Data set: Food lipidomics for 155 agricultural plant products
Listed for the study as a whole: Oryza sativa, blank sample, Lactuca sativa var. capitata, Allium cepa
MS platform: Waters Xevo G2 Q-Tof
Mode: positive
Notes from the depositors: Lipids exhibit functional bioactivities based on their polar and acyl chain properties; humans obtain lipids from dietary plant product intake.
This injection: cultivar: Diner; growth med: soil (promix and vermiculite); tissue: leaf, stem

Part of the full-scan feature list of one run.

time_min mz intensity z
8.87 891.819 6.2e2 -
8.87 369.354 5.7e2 -
8.87 706.642 4.8e2 -
8.87 695.465 4.1e2 -
8.87 882.601 3.9e2 -
8.87 545.512 1.6e3 -
8.87 1022.899 1.1e3 -
8.87 756.551 7.7e2 -
8.87 537.432 7.1e2 -
8.87 392.284 4.5e2 -
8.87 713.505 3.1e2 -
8.87 167.033 5.5e2 -
8.87 671.458 4.7e2 -
8.87 831.775 4.6e2 -
8.88 690.508 8.5e2 -
8.88 718.635 6.3e2 -
8.88 720.669 5.3e2 -
8.88 562.545 4.6e2 -
8.88 881.610 4.5e2 -
8.88 1064.918 3.3e2 -
8.88 893.548 6.5e2 -
8.88 646.649 5.0e2 -
8.88 873.576 4.0e2 -
8.88 888.832 3.5e2 -
8.89 573.484 4.1e2 -
8.89 894.567 4.9e2 -
8.89 879.810 4.6e2 -
8.90 634.651 1.5e3 1
8.90 688.489 1.5e3 1
8.90 878.820 8.8e2 -
8.90 697.590 5.2e2 -
8.90 917.816 4.3e2 -
8.90 882.757 3.1e2 -
8.90 149.935 9.2e2 -
8.90 700.673 3.6e2 -
8.90 879.599 5.6e2 -
8.91 719.649 1.1e3 -
8.91 188.956 8.4e2 -
8.91 635.655 6.2e2 -
8.91 211.170 4.1e2 -
